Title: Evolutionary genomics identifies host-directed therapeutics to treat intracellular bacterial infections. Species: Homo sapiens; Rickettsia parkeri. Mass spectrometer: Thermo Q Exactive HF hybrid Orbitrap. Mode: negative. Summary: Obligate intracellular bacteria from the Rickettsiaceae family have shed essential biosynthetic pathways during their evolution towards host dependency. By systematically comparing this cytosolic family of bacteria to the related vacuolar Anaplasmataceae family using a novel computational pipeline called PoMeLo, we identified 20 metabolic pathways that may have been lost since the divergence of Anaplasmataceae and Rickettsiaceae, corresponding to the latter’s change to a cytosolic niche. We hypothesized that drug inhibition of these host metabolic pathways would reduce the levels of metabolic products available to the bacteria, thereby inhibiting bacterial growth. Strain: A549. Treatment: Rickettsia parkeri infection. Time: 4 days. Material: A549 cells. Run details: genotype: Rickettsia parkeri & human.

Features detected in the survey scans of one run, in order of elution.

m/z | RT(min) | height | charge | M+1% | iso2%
304.9768 | 8.11 | 2.7e5 | - | - | -
283.0506 | 8.11 | 2.3e5 | - | - | -
234.9939 | 8.11 | 1.9e5 | - | - | -
111.0199 | 8.11 | 1.6e5 | - | - | -
144.9917 | 8.11 | 1.6e5 | - | - | -
400.1460 | 8.11 | 1.4e5 | - | - | -
282.1458 | 8.11 | 1.2e5 | - | - | -
285.0508 | 8.11 | 1.1e5 | - | - | -
89.2764 | 8.11 | 1.0e5 | - | - | -
189.9315 | 8.11 | 1.0e5 | - | - | -
135.0346 | 8.11 | 9.8e4 | - | - | -
215.1037 | 8.12 | 9.5e5 | 1 | 11 | -
374.0940 | 8.12 | 5.4e5 | 1 | 13 | -
403.1649 | 8.12 | 5.0e5 | 1 | 18 | -
425.0914 | 8.12 | 4.1e5 | 1 | 18 | -
154.9655 | 8.12 | 3.1e5 | - | - | -
372.9642 | 8.12 | 2.1e5 | - | - | -
230.1145 | 8.12 | 2.0e5 | - | - | -
274.1409 | 8.12 | 1.8e5 | - | - | -
262.0866 | 8.12 | 1.5e5 | - | - | -
440.9520 | 8.12 | 1.5e5 | - | - | -
509.2729 | 8.12 | 1.5e5 | 1 | 23 | -
233.9300 | 8.12 | 1.3e5 | - | - | -
195.0509 | 8.12 | 1.2e5 | - | - | -
226.9607 | 8.12 | 5.5e5 | - | - | -
196.0726 | 8.12 | 5.1e5 | 1 | 8 | -
447.1357 | 8.12 | 3.8e5 | 1 | 20 | -
228.9577 | 8.12 | 1.8e5 | - | - | -
135.0597 | 8.12 | 1.8e5 | - | - | -
254.9264 | 8.12 | 1.3e5 | - | - | -
223.9418 | 8.12 | 1.3e5 | - | - | -
244.1302 | 8.13 | 8.4e5 | 1 | 13 | -
267.1462 | 8.13 | 2.4e5 | 1 | 14 | -
332.8693 | 8.13 | 9.8e4 | - | - | -
164.9569 | 8.14 | 3.5e5 | - | - | -
232.9443 | 8.14 | 1.5e5 | - | - | -
91.0201 | 8.15 | 2.3e5 | - | - | -
113.0083 | 8.15 | 1.4e5 | - | - | -
215.0328 | 8.15 | 2.1e5 | - | - | -
220.0073 | 8.15 | 9.8e4 | - | - | -
146.9658 | 8.16 | 1.6e5 | - | - | -
325.0653 | 8.17 | 4.6e5 | 1 | 12 | -
216.9322 | 8.17 | 1.5e5 | - | - | -
393.0528 | 8.17 | 1.4e5 | - | - | -
218.9289 | 8.17 | 1.2e5 | - | - | -
160.8419 | 8.17 | 7.8e5 | 1 | 2 | 91
285.0729 | 8.17 | 2.3e5 | 1 | 13 | -
90.9884 | 8.17 | 2.1e5 | - | - | -
164.8360 | 8.17 | 2.0e5 | - | - | -
126.8809 | 8.19 | 2.4e5 | - | - | -
172.8677 | 8.19 | 3.1e5 | - | - | -
128.8780 | 8.19 | 1.7e5 | - | - | -
170.8707 | 8.20 | 4.6e5 | - | - | -
180.8995 | 8.20 | 3.5e5 | - | - | -
126.8809 | 8.20 | 2.5e5 | - | - | -
126.9049 | 8.21 | 7.1e5 | - | - | -
102.9487 | 8.21 | 2.3e5 | - | - | -
188.9330 | 8.21 | 1.7e5 | - | - | -
136.9096 | 8.21 | 1.2e5 | - | - | -
182.8965 | 8.21 | 1.1e5 | - | - | -
264.8818 | 8.21 | 9.9e4 | - | - | -
275.0539 | 8.22 | 5.4e5 | 1 | 10 | 33
239.0772 | 8.22 | 2.0e5 | - | - | -
61.9882 | 8.24 | 7.6e5 | - | - | -
243.9235 | 8.24 | 5.5e5 | 1 | 5 | 66
207.9468 | 8.24 | 3.4e5 | - | - | -
244.1302 | 8.24 | 3.2e5 | 1 | 13 | -
263.0706 | 8.24 | 1.5e5 | - | - | -
195.0444 | 8.24 | 1.4e5 | - | - | -
209.9438 | 8.24 | 1.2e5 | - | - | -
358.1356 | 8.24 | 1.0e5 | - | - | -
327.0052 | 8.25 | 6.4e5 | 1 | 11 | 33
78.9590 | 8.25 | 4.8e5 | - | - | -
176.0094 | 8.25 | 2.9e5 | - | - | -
238.0097 | 8.25 | 2.4e5 | - | - | -
254.0257 | 8.25 | 2.0e5 | - | - | -
173.0930 | 8.25 | 2.0e5 | - | - | -
203.0285 | 8.25 | 1.9e5 | - | - | -
178.0064 | 8.25 | 1.0e5 | - | - | -
316.1513 | 8.26 | 4.1e5 | 1 | 16 | -
217.9756 | 8.26 | 4.0e5 | - | - | -
258.9788 | 8.26 | 3.9e5 | 1 | 10 | -
337.0342 | 8.26 | 3.3e5 | 1 | 12 | 12
327.0786 | 8.26 | 2.1e5 | 1 | 12 | -
263.9812 | 8.26 | 1.8e5 | - | - | -
405.0214 | 8.26 | 1.4e5 | - | - | -
410.0868 | 8.26 | 1.2e5 | - | - | -
216.0277 | 8.26 | 1.2e5 | - | - | -
291.0285 | 8.26 | 1.1e5 | - | - | -
74.0247 | 8.26 | 3.2e5 | - | - | -
80.9749 | 8.26 | 3.1e5 | - | - | -
252.0254 | 8.26 | 2.7e5 | - | - | -
230.0434 | 8.26 | 1.9e5 | - | - | -
72.0091 | 8.26 | 1.1e5 | - | - | -
127.0011 | 8.26 | 9.8e4 | - | - | -
430.1566 | 8.27 | 8.1e5 | 1 | 16 | -
298.8071 | 8.27 | 1.5e5 | - | - | -
357.1040 | 8.28 | 8.5e5 | 1 | 13 | -
374.0940 | 8.28 | 7.3e5 | 1 | 12 | -
289.0678 | 8.28 | 6.1e5 | 1 | 13 | -
171.0774 | 8.28 | 4.1e5 | 1 | 5 | -
267.0987 | 8.28 | 2.5e5 | 1 | 16 | -
418.1123 | 8.28 | 1.9e5 | 1 | 18 | 36
193.0651 | 8.28 | 1.8e5 | - | - | -
425.0914 | 8.28 | 1.4e5 | - | - | -
311.0984 | 8.28 | 1.4e5 | - | - | -
308.1252 | 8.28 | 1.3e5 | - | - | -
185.0067 | 8.28 | 1.0e5 | - | - | -
423.0911 | 8.28 | 1.8e5 | - | - | -
78.9590 | 8.29 | 6.5e5 | - | - | -
230.9442 | 8.29 | 9.9e4 | - | - | -
138.9706 | 8.30 | 4.1e5 | - | - | -
178.9726 | 8.30 | 2.6e5 | - | - | -
90.9876 | 8.30 | 2.4e5 | - | - | -
210.9100 | 8.31 | 1.1e5 | - | - | -
126.9049 | 8.31 | 7.3e5 | - | - | -
208.9621 | 8.31 | 9.7e4 | - | - | -
159.0774 | 8.34 | 1.0e6 | 1 | 6 | -
309.1093 | 8.34 | 6.3e5 | 1 | 14 | -
360.0872 | 8.35 | 2.2e5 | 1 | 16 | -
143.0461 | 8.36 | 2.4e5 | - | - | -
179.0297 | 8.36 | 1.6e5 | - | - | -
90.9885 | 8.36 | 2.0e5 | - | - | -
61.9882 | 8.37 | 7.8e5 | - | - | -
295.0935 | 8.37 | 6.4e5 | 1 | 14 | -
213.0106 | 8.37 | 2.8e5 | 1 | 9 | 35
82.9719 | 8.37 | 1.2e5 | - | - | -
173.0931 | 8.37 | 1.1e5 | - | - | -
236.0776 | 8.38 | 1.6e5 | - | - | -
287.9424 | 8.38 | 1.2e5 | - | - | -
288.1202 | 8.38 | 1.1e5 | - | - | -
61.9882 | 8.39 | 9.6e5 | - | - | -
191.0197 | 8.39 | 3.4e5 | 1 | 8 | -
115.0036 | 8.39 | 2.9e5 | - | - | -
209.9262 | 8.39 | 1.9e5 | - | - | -
215.0328 | 8.39 | 1.7e5 | - | - | -
260.9583 | 8.39 | 1.7e5 | - | - | -
201.8943 | 8.39 | 1.0e5 | - | - | -
173.9494 | 8.39 | 1.0e5 | - | - | -
219.9550 | 8.39 | 8.3e5 | 1 | 4 | 5
164.9569 | 8.39 | 2.6e5 | - | - | -
359.1938 | 8.39 | 2.2e5 | 1 | 15 | -
199.8973 | 8.39 | 1.5e5 | - | - | -
264.8819 | 8.39 | 1.1e5 | - | - | -
245.1143 | 8.40 | 6.8e5 | 1 | 9 | -
267.0986 | 8.41 | 2.3e5 | 1 | 13 | -
211.0012 | 8.42 | 2.7e5 | - | - | -
494.1281 | 8.42 | 1.2e5 | 1 | 16 | -
244.1302 | 8.43 | 5.8e5 | 1 | 10 | -
496.1286 | 8.43 | 5.5e5 | 1 | 20 | -
382.1355 | 8.43 | 2.3e5 | 1 | 16 | -
480.1125 | 8.43 | 1.8e5 | 1 | 20 | -
179.0560 | 8.43 | 1.3e5 | - | - | -
281.0877 | 8.43 | 1.1e5 | - | - | -
482.0602 | 8.44 | 1.1e5 | 1 | 26 | -
387.1146 | 8.45 | 5.5e5 | 1 | 14 | 5
241.0115 | 8.45 | 1.7e5 | - | - | -
341.1087 | 8.45 | 1.0e5 | - | - | -
377.0857 | 8.46 | 7.2e5 | 1 | 13 | 31
404.1046 | 8.46 | 2.7e5 | 1 | 15 | -
126.8808 | 8.46 | 1.8e5 | - | - | -
290.0881 | 8.46 | 1.5e5 | 1 | 16 | -
196.0285 | 8.46 | 1.3e5 | - | - | -
160.0614 | 8.46 | 1.1e5 | - | - | -
192.9286 | 8.46 | 1.8e5 | - | - | -
231.0985 | 8.46 | 1.2e5 | - | - | -
315.1674 | 8.46 | 1.1e5 | - | - | -
308.1252 | 8.48 | 2.8e5 | 1 | 15 | -
241.0929 | 8.48 | 2.2e5 | 1 | 9 | -
146.9385 | 8.48 | 1.1e6 | - | - | -
243.0986 | 8.48 | 7.2e5 | 1 | 10 | -
277.0695 | 8.48 | 3.4e5 | 1 | 8 | 30
170.8707 | 8.48 | 3.4e5 | - | - | -
326.9033 | 8.48 | 1.3e5 | - | - | -
128.8780 | 8.48 | 1.1e5 | - | - | -
336.8586 | 8.48 | 9.9e4 | - | - | -
189.0880 | 8.49 | 2.6e5 | 1 | 10 | -
258.9158 | 8.49 | 2.5e5 | - | - | -
102.9487 | 8.49 | 2.1e5 | - | - | -
196.8943 | 8.49 | 1.7e5 | - | - | -
158.8466 | 8.49 | 1.2e5 | - | - | -
126.8809 | 8.50 | 1.9e5 | - | - | -
243.0274 | 8.50 | 1.3e5 | - | - | -
180.8995 | 8.50 | 2.5e5 | - | - | -
172.8677 | 8.50 | 2.2e5 | - | - | -
164.8360 | 8.51 | 4.8e5 | 1 | 4 | 11
187.8609 | 8.51 | 1.5e5 | - | - | -
299.9584 | 8.53 | 1.5e5 | - | - | -
164.0386 | 8.53 | 4.7e5 | - | - | -
297.9616 | 8.53 | 2.1e5 | - | - | -
221.9027 | 8.53 | 1.3e5 | - | - | -
308.0637 | 8.53 | 1.3e5 | - | - | -
167.0574 | 8.53 | 1.1e5 | - | - | -
307.9904 | 8.53 | 1.1e5 | - | - | -
68.9957 | 8.53 | 9.7e4 | - | - | -
240.0763 | 8.54 | 7.6e5 | 1 | 6 | 4
318.0191 | 8.54 | 4.2e5 | 1 | 10 | 12
270.0658 | 8.54 | 2.9e5 | - | - | -
208.0655 | 8.54 | 2.8e5 | - | - | -
292.0478 | 8.54 | 2.4e5 | - | - | -
367.1670 | 8.54 | 2.4e5 | - | - | -
230.0475 | 8.54 | 1.8e5 | - | - | -
386.0067 | 8.54 | 1.5e5 | 1 | 17 | 21
445.1101 | 8.54 | 1.3e5 | - | - | -
171.0826 | 8.55 | 1.1e6 | - | - | -
345.1852 | 8.55 | 2.7e5 | 1 | 12 | -
359.0225 | 8.56 | 3.3e5 | 1 | 12 | -
555.2321 | 8.56 | 1.3e5 | 1 | 21 | -
61.9882 | 8.56 | 8.0e5 | - | - | -
366.2146 | 8.56 | 2.8e5 | 1 | 19 | -
171.0775 | 8.56 | 1.4e5 | - | - | -
340.1400 | 8.56 | 1.3e5 | - | - | -
132.0819 | 8.56 | 1.1e5 | - | - | -
194.9464 | 8.56 | 1.0e5 | - | - | -
193.0352 | 8.57 | 1.1e6 | 1 | 8 | -
213.0493 | 8.57 | 3.5e5 | - | - | -
323.1891 | 8.57 | 2.9e5 | - | - | -
318.1577 | 8.57 | 2.0e5 | - | - | -
265.0207 | 8.57 | 1.9e5 | - | - | -
345.1714 | 8.57 | 1.6e5 | - | - | -
265.0943 | 8.57 | 1.4e5 | - | - | -
244.9863 | 8.57 | 1.2e5 | - | - | -
290.9922 | 8.57 | 1.1e5 | - | - | -
286.0681 | 8.57 | 1.0e5 | - | - | -
147.0298 | 8.57 | 9.6e4 | - | - | -
243.0386 | 8.58 | 3.1e5 | - | - | -
313.1130 | 8.58 | 2.1e5 | - | - | -
181.0385 | 8.58 | 1.8e5 | - | - | -
396.0871 | 8.58 | 1.8e5 | - | - | -
386.0585 | 8.58 | 1.4e5 | - | - | -
181.0286 | 8.58 | 9.7e4 | - | - | -
332.1464 | 8.58 | 9.6e4 | - | - | -
230.1145 | 8.58 | 1.0e6 | 1 | 11 | -
128.0352 | 8.58 | 5.2e5 | - | - | -
291.1311 | 8.58 | 3.7e5 | 1 | 11 | -
186.0698 | 8.58 | 3.6e5 | - | - | -
146.0591 | 8.58 | 2.5e5 | - | - | -
331.9954 | 8.58 | 1.9e5 | 1 | 21 | -
304.0787 | 8.58 | 1.6e5 | - | - | -
323.1757 | 8.59 | 9.7e5 | 1 | 10 | -
127.0512 | 8.59 | 9.3e5 | 1 | 9 | -
126.9049 | 8.59 | 8.2e5 | - | - | -
218.0805 | 8.59 | 7.9e5 | 1 | 10 | -
248.0701 | 8.59 | 7.8e5 | - | - | -
318.1443 | 8.59 | 7.1e5 | 1 | 10 | -
528.2048 | 8.59 | 5.7e5 | 1 | 24 | -
300.1874 | 8.59 | 4.3e5 | - | - | -
337.0269 | 8.59 | 4.2e5 | - | - | -
270.0521 | 8.59 | 3.8e5 | - | - | -
115.0036 | 8.59 | 3.6e5 | - | - | -
339.0866 | 8.59 | 3.0e5 | - | - | -
130.0701 | 8.59 | 3.0e5 | - | - | -
501.1824 | 8.59 | 2.8e5 | - | - | -
401.1186 | 8.59 | 2.5e5 | - | - | -
506.2137 | 8.59 | 2.5e5 | - | - | -
148.0807 | 8.59 | 2.3e5 | - | - | -
295.1560 | 8.59 | 2.0e5 | - | - | -
322.1691 | 8.59 | 1.7e5 | - | - | -
250.0181 | 8.59 | 1.7e5 | - | - | -
208.0518 | 8.59 | 1.6e5 | - | - | -
480.1124 | 8.59 | 1.4e5 | - | - | -
391.0898 | 8.59 | 1.2e5 | - | - | -
496.1513 | 8.59 | 1.1e5 | - | - | -
124.0403 | 8.59 | 1.1e5 | - | - | -
101.0720 | 8.59 | 1.0e5 | - | - | -
428.1410 | 8.60 | 1.2e6 | 1 | 22 | 4
132.0826 | 8.60 | 6.6e5 | - | - | -
132.0603 | 8.60 | 6.2e5 | - | - | -
106.1033 | 8.60 | 1.7e5 | - | - | -
188.0668 | 8.60 | 1.2e5 | - | - | -
291.0212 | 8.60 | 1.1e5 | - | - | -
352.1886 | 8.60 | 1.0e5 | - | - | -
453.0902 | 8.60 | 1.0e5 | - | - | -
532.2302 | 8.60 | 1.0e5 | - | - | -
402.1648 | 8.60 | 3.5e5 | 1 | 15 | -
407.1961 | 8.61 | 1.2e6 | 1 | 15 | -
201.0880 | 8.61 | 1.0e6 | 1 | 9 | -
360.1415 | 8.61 | 1.3e5 | - | - | -
354.0724 | 8.62 | 3.9e5 | - | - | -
292.0724 | 8.62 | 2.8e5 | - | - | -
370.0882 | 8.62 | 2.0e5 | - | - | -
90.9877 | 8.63 | 2.8e5 | - | - | -
185.0067 | 8.63 | 1.9e5 | - | - | -
577.1653 | 8.63 | 4.8e5 | 1 | 29 | -
599.1478 | 8.63 | 1.4e5 | - | - | -
525.0818 | 8.64 | 1.0e5 | - | - | -
153.0003 | 8.65 | 3.5e5 | - | - | -
343.9949 | 8.65 | 2.4e5 | - | - | -
121.0294 | 8.65 | 1.5e5 | - | - | -
566.1133 | 8.65 | 1.3e5 | - | - | -
361.1384 | 8.65 | 1.2e5 | - | - | -
80.0160 | 8.65 | 9.9e5 | - | - | -
80.0175 | 8.65 | 7.5e5 | - | - | -
216.0512 | 8.65 | 3.5e5 | - | - | -
284.0411 | 8.65 | 3.1e5 | - | - | -
111.0085 | 8.65 | 2.8e5 | - | - | -
196.0614 | 8.65 | 2.4e5 | - | - | -
695.0520 | 8.65 | 1.8e5 | - | - | -
71.2379 | 8.65 | 1.8e5 | - | - | -
75.5134 | 8.65 | 1.4e5 | - | - | -
321.1691 | 8.65 | 1.3e5 | - | - | -
172.0615 | 8.65 | 1.3e5 | - | - | -
75.5147 | 8.65 | 1.3e5 | - | - | -
80.2668 | 8.65 | 1.3e5 | - | - | -
373.9818 | 8.65 | 1.1e5 | - | - | -
506.0552 | 8.65 | 1.1e5 | - | - | -
419.9587 | 8.65 | 1.0e5 | - | - | -
71.2391 | 8.65 | 9.9e4 | - | - | -
418.0394 | 8.66 | 1.1e6 | 1 | 15 | -
663.1144 | 8.66 | 5.4e5 | 1 | 30 | -
414.9849 | 8.66 | 4.5e5 | 1 | 23 | -
419.9869 | 8.66 | 2.8e5 | - | - | -
91.0191 | 8.66 | 2.6e5 | - | - | -
106.0478 | 8.66 | 1.7e5 | - | - | -
432.0548 | 8.66 | 1.1e5 | - | - | -
172.0227 | 8.66 | 9.9e4 | - | - | -
479.0244 | 8.67 | 1.2e5 | - | - | -
482.0430 | 8.67 | 1.1e5 | - | - | -
232.9313 | 8.68 | 1.1e6 | - | - | -
229.9371 | 8.68 | 4.9e5 | - | - | -
243.0985 | 8.68 | 4.9e5 | - | - | -
217.0829 | 8.68 | 4.3e5 | - | - | -
286.1882 | 8.68 | 3.8e5 | - | - | -
320.1606 | 8.68 | 3.6e5 | - | - | -
512.0426 | 8.68 | 2.4e5 | - | - | -
508.0711 | 8.68 | 1.8e5 | - | - | -
368.9796 | 8.68 | 1.8e5 | - | - | -
186.9338 | 8.68 | 1.8e5 | - | - | -
228.0989 | 8.68 | 1.7e5 | - | - | -
122.5154 | 8.68 | 1.5e5 | - | - | -
410.0317 | 8.68 | 1.4e5 | - | - | -
170.9909 | 8.68 | 1.4e5 | - | - | -
440.0212 | 8.68 | 1.4e5 | - | - | -
188.9416 | 8.68 | 1.3e5 | - | - | -
122.5182 | 8.68 | 1.2e5 | - | - | -
242.1146 | 8.68 | 1.1e5 | - | - | -
409.9579 | 8.68 | 1.0e5 | - | - | -
189.0879 | 8.69 | 4.9e5 | 1 | 8 | -
233.9299 | 8.69 | 2.5e5 | - | - | -
228.0699 | 8.69 | 1.4e5 | - | - | -
164.9569 | 8.69 | 1.3e5 | - | - | -
455.0975 | 8.69 | 1.2e5 | - | - | -
287.1361 | 8.69 | 1.1e5 | - | - | -
175.0414 | 8.69 | 1.0e5 | - | - | -
267.1463 | 8.70 | 1.5e5 | - | - | -
543.9797 | 8.70 | 1.2e5 | - | - | -
169.0326 | 8.70 | 1.0e5 | - | - | -
303.0122 | 8.71 | 6.0e5 | - | - | -
162.8390 | 8.71 | 1.2e5 | - | - | -
288.9496 | 8.72 | 1.6e5 | - | - | -
199.0335 | 8.72 | 1.5e5 | - | - | -
160.8420 | 8.72 | 1.3e5 | - | - | -
196.9760 | 8.72 | 6.4e5 | - | - | -
236.9781 | 8.72 | 3.3e5 | - | - | -
263.9131 | 8.72 | 2.9e5 | - | - | -
356.9994 | 8.72 | 2.8e5 | - | - | -
268.9156 | 8.72 | 2.6e5 | - | - | -
113.0356 | 8.72 | 2.3e5 | - | - | -
309.9187 | 8.72 | 2.0e5 | - | - | -
114.0195 | 8.72 | 1.8e5 | - | - | -
231.9863 | 8.72 | 1.5e5 | - | - | -
323.0264 | 8.72 | 1.5e5 | - | - | -
221.9027 | 8.72 | 1.2e5 | - | - | -
301.0442 | 8.72 | 1.1e5 | - | - | -
266.9676 | 8.73 | 3.7e5 | - | - | -
508.9867 | 8.73 | 3.1e5 | - | - | -
360.9707 | 8.73 | 2.9e5 | - | - | -
282.9836 | 8.73 | 2.8e5 | - | - | -
78.9590 | 8.74 | 8.8e5 | - | - | -
308.9828 | 8.74 | 4.6e5 | - | - | -
258.1821 | 8.74 | 1.4e5 | - | - | -
335.0385 | 8.74 | 1.4e5 | - | - | -
94.9950 | 8.75 | 1.1e6 | - | - | -
131.0538 | 8.75 | 5.6e5 | - | - | -
217.0520 | 8.76 | 1.6e5 | - | - | -
319.9533 | 8.76 | 1.6e5 | - | - | -
553.1125 | 8.76 | 1.6e5 | - | - | -
98.9738 | 8.76 | 1.5e5 | - | - | -
383.1142 | 8.76 | 7.6e5 | 1 | 11 | -
350.0370 | 8.76 | 4.2e5 | - | - | -
341.0442 | 8.76 | 2.8e5 | - | - | -
91.0204 | 8.76 | 2.0e5 | - | - | -
233.9357 | 8.76 | 2.0e5 | - | - | -
289.9926 | 8.76 | 1.8e5 | - | - | -
369.9631 | 8.76 | 1.7e5 | - | - | -
107.0873 | 8.76 | 1.3e5 | - | - | -
613.1384 | 8.76 | 1.2e5 | - | - | -
321.1184 | 8.76 | 1.2e5 | - | - | -
590.1938 | 8.76 | 1.0e5 | - | - | -
120.9942 | 8.76 | 9.6e4 | - | - | -
187.9417 | 8.77 | 1.2e6 | - | - | -
315.0810 | 8.77 | 1.2e6 | 1 | 11 | -
131.0539 | 8.77 | 9.4e5 | - | - | -
347.0183 | 8.77 | 8.0e5 | 1 | 13 | 8
318.0997 | 8.77 | 7.6e5 | - | - | -
130.0477 | 8.77 | 6.2e5 | - | - | -
338.0259 | 8.77 | 6.1e5 | 1 | 21 | -
293.0990 | 8.77 | 6.0e5 | 1 | 14 | -
245.9705 | 8.77 | 5.2e5 | - | - | -
147.0427 | 8.77 | 5.0e5 | - | - | -
